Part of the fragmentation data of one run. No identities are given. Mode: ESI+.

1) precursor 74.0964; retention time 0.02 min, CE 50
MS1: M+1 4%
* 74.0964:100
* 46.0651:11

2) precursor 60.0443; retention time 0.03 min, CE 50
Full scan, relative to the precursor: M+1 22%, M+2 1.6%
* 60.0443:100
* 43.0178:33

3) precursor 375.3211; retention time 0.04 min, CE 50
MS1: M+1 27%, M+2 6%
* 276.2966:87
* 185.4824:91
* 111.3836:99
* 108.2610:97
* 97.3302:96
* 71.3558:100

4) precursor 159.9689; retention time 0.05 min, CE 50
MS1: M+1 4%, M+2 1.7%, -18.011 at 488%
* 155.2264:93
* 115.2980:90
* 85.4159:82
* 71.6206:94
* 66.1516:81
* 63.7715:79
* 55.5634:100
* 52.4538:93

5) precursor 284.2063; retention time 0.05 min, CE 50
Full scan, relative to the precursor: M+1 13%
* 272.2346:98
* 162.7134:95
* 106.0077:100
* 54.9414:86

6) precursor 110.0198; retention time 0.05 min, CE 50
* 110.0198:34
* 87.0039:100
* 77.9985:66
* 46.0015:6
* 42.0338:37

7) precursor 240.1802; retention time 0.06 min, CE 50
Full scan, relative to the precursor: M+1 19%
* 225.1906:99
* 176.5975:91
* 96.9099:87
* 72.9723:94
* 72.2844:100

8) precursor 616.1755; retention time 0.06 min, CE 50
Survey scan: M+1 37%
* 616.1750:66
* 557.1609:64
* 498.1503:96
* 497.1412:100
* 496.1347:9
* 483.1218:29
* 482.1204:17
* 481.1121:7
* 469.1083:5
* 468.1020:13
* 467.0956:6
* 247.7815:5
* 242.8214:4
* 93.9668:5
* 83.9802:5

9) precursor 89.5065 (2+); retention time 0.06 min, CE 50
* 175.5568:33
* 110.0365:36
* 72.0807:51
* 44.1885:28
* 44.0495:100

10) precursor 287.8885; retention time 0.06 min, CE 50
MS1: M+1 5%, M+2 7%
* 208.8824:93
* 167.5097:90
* 95.3026:100
* 60.3486:89

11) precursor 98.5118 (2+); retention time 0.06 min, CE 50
* 162.2111:100
* 128.3680:90

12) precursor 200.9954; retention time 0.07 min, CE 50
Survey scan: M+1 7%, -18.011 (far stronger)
* 87.0070:65
* 72.9919:65
* 70.0651:100

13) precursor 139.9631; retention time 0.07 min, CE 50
* 135.9373:90
* 116.9726:94
* 95.0664:100
* 83.0361:99
* 41.9105:83

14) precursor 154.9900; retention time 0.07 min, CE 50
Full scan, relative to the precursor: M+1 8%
* 115.2056:100
* 111.4526:94
* 74.6890:100
* 71.3011:96
* 47.1958:94

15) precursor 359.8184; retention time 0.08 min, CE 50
* 335.5473:85
* 254.3080:91
* 120.7436:100
* 81.7364:86
* 81.2298:93
* 77.1876:86
* 73.4971:100

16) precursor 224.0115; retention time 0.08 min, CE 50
* 147.5990:81
* 143.9601:100
* 93.3448:85
* 77.6998:87
* 57.7635:88

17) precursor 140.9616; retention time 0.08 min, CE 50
* 138.0341:84
* 128.9444:69
* 120.8724:76
* 102.8502:83
* 94.9602:77
* 77.0963:82
* 72.9354:82
* 71.0677:80
* 69.9551:75
* 62.8897:86
* 53.9869:92
* 53.0214:100
* 48.0409:70
* 42.0509:73

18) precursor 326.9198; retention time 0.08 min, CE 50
* 263.9437:100
* 233.6922:87
* 212.1978:94
* 197.6905:84
* 102.6194:91
* 86.1247:80
* 54.4823:78
* 50.7836:82

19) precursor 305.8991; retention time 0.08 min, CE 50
* 144.8161:42
* 115.9139:43
* 115.8497:38
* 91.0542:100
* 59.0682:42
* 58.0651:40

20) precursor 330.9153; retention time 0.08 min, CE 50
* 184.6875:100
* 80.7990:100
* 56.4937:90

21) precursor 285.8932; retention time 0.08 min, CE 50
* 213.3527:98
* 198.0885:92
* 154.0608:78
* 135.1887:82
* 123.5089:95
* 103.7327:78
* 95.3201:100

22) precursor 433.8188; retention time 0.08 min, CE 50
* 323.9414:99
* 221.8119:100
* 147.2896:98
* 69.1573:94

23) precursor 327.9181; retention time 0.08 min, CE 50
* 227.5825:100
* 133.0135:91
* 90.7265:98

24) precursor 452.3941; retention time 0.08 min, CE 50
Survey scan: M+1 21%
* 266.9272:49
* 177.0793:55
* 89.0597:100
* 77.8899:52

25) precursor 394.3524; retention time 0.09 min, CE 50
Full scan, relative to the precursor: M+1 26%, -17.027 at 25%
* 288.3419:81
* 205.2309:80
* 193.9124:80
* 134.0957:100

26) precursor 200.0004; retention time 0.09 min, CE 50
* 193.7600:94
* 158.2677:97
* 59.3521:87
* 52.7008:100

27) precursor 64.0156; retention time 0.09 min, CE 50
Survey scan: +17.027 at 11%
* 56.9574:100
* 47.9646:97

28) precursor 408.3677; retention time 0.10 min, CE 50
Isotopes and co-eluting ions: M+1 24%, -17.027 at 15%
* 391.3657:88
* 182.2419:99
* 129.5522:100
* 61.2447:89

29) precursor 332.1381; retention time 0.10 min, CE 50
* 240.2685:23
* 91.0541:100
* 58.0650:39

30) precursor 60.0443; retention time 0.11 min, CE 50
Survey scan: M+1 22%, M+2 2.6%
* 60.0443:100
* 43.0178:36
* 42.0337:1

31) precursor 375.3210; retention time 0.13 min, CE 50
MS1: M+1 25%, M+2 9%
* 210.3420:86
* 171.3303:98
* 168.3173:95
* 113.6212:92
* 101.4527:88
* 89.9310:95
* 55.9935:80
* 55.9678:83
* 50.7907:100

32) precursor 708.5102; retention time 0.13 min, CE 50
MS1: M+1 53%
* 607.3898:53
* 551.3225:79
* 495.2673:100
* 472.7880:16
* 439.2039:58
* 400.9412:15
* 383.1402:69
* 327.0794:70
* 93.9559:13
* 81.9171:16
* 78.0950:14
* 76.0671:17

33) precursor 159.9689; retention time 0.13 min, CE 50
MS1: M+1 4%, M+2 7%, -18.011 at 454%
* 157.0849:100
* 137.7842:88
* 99.8254:87
* 70.6576:97
* 63.7850:86

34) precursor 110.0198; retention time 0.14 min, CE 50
* 87.0041:73
* 77.9987:100
* 53.0649:35
* 42.0338:66

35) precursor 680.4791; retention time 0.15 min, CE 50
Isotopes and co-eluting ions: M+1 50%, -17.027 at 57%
* 128.7915:91
* 115.5435:85
* 88.3072:92
* 84.9504:100
* 82.8953:93

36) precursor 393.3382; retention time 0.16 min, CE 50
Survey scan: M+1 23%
* 322.2527:100
* 251.1672:28
* 250.1618:15
* 183.1245:11
* 119.9252:13
* 119.9153:12
* 103.9622:11
* 101.0294:12

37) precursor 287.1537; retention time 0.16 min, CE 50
* 186.0584:24
* 180.0805:70
* 177.0676:100
* 97.0048:58
* 63.8972:24
* 57.0334:27

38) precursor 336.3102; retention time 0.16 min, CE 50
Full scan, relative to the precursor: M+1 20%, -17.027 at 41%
* 220.5770:100
* 158.7469:99
* 106.7543:95

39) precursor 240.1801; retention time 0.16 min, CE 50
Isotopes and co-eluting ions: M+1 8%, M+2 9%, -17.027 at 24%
* 231.9707:81
* 212.0862:83
* 200.8183:88
* 200.0848:72
* 198.8093:89
* 198.1347:87
* 194.7938:76
* 136.9887:100
* 133.8440:90
* 124.8277:77
* 117.8928:100
* 104.0695:83
* 103.0561:75
* 99.0732:87
* 84.9523:92
* 69.1004:91
* 68.0732:97
* 53.9047:81
* 53.9015:90

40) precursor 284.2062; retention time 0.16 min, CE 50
* 139.6886:100
* 137.2040:98
* 129.3907:90
* 84.6525:83

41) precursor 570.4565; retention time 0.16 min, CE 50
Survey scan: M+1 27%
* 445.8390:93
* 133.7180:82
* 104.8693:83
* 91.8093:100
* 80.5055:87
* 60.9648:92
* 60.5836:94

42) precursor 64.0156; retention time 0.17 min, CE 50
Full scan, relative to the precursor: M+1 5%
* 60.8013:100
* 51.8433:85
* 50.5757:89

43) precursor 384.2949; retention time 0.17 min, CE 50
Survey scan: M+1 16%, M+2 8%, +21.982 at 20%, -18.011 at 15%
* 310.0347:88
* 199.7192:99
* 188.9972:92
* 77.6478:100
* 72.1849:94
* 52.0949:98

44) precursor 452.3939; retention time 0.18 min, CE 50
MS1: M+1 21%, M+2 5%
* 352.7715:82
* 215.7035:81
* 97.2850:88
* 89.0600:91
* 86.3576:100
* 75.1578:73
* 69.8587:85
* 62.9152:75

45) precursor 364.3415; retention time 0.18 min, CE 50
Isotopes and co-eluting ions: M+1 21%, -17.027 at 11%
* 321.6443:88
* 235.9972:91
* 112.6032:84
* 110.5977:77
* 108.2483:100
* 72.1342:93
* 65.9115:70
* 60.4188:88

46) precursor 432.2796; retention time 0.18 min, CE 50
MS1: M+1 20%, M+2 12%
* 297.2904:100
* 187.1246:87
* 157.0604:88
* 60.9882:91

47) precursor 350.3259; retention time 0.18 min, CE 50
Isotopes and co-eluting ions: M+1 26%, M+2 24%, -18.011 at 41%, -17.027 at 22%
* 313.3752:87
* 256.1671:99
* 210.8962:93
* 105.8521:100

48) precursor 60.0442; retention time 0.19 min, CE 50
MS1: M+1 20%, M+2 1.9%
* 60.0443:100
* 43.0178:33
* 42.0338:1

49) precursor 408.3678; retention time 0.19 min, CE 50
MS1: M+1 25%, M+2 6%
* 405.9919:96
* 340.6884:100
* 180.9545:92
* 80.9197:96

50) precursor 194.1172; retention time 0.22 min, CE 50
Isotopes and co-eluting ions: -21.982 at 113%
* 194.1176:73
* 167.8412:17
* 135.0446:100
* 107.0496:20
* 58.0653:22

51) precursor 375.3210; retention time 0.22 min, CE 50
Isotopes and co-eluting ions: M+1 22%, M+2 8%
* 244.2198:100
* 124.6267:97
* 91.2190:87
* 88.3389:85
* 74.5376:91
* 70.0355:76
* 64.8016:83

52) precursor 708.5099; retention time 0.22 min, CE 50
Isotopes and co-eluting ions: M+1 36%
* 607.3885:42
* 551.3266:85
* 495.2653:86
* 439.2047:76
* 383.1404:66
* 345.9981:15
* 327.0767:100
* 295.3000:14
* 251.0467:18
* 200.8444:17

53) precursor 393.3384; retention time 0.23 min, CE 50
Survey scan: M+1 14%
* 322.2530:100
* 251.1673:27
* 250.1618:15
* 90.9946:11
* 55.0345:12

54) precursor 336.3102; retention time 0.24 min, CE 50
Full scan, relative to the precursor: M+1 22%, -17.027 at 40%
* 308.0624:92
* 90.1935:99
* 81.5469:100
* 81.4527:96

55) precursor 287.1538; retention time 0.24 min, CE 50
* 189.8360:20
* 180.0799:100
* 177.0676:85
* 97.0050:50
* 61.0890:21

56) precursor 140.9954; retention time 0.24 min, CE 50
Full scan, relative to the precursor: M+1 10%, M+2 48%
* 137.7592:82
* 134.8029:83
* 126.9042:87
* 119.7455:100
* 72.5727:98

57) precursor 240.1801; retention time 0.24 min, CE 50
* 228.4456:71
* 228.4160:100
* 187.3589:82
* 152.2794:77
* 99.7773:77
* 90.0627:81
* 74.4768:85
* 64.5756:79
* 61.4046:97
* 60.5029:74
* 58.5610:79

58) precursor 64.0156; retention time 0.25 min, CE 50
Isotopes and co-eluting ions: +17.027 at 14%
* 61.6110:78
* 61.2791:100
* 42.9323:82

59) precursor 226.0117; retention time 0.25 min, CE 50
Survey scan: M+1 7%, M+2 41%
* 60.8177:93
* 52.8404:100

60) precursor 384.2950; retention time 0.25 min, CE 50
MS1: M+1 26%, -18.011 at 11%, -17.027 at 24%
* 174.1288:88
* 138.5846:100
* 126.6386:87
* 119.5556:96
* 90.1203:96
* 89.6095:99
* 81.6193:91
* 73.1723:89
* 52.3733:99

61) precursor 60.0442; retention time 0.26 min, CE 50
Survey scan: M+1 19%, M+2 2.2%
* 60.0443:100
* 43.0178:33
* 42.0338:1

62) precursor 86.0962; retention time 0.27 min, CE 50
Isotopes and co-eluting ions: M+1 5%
* 86.0965:100
* 78.3273:34

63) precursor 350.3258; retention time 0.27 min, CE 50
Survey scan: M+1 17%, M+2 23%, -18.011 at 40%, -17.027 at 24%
* 124.3805:88
* 64.1967:92
* 63.3694:80
* 59.3124:89
* 53.5240:100

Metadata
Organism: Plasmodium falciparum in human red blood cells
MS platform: Thermo Orbitrap Exploris 240
Run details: treatment: vehicle (DMSO); strain: PfD7-GFP; time: 12 h; health: infected; material: red blood cells; chromatography: HILIC; Atlantis Premier BEH Z-HILIC (100 x 2.1mm, 1.7um)
Study: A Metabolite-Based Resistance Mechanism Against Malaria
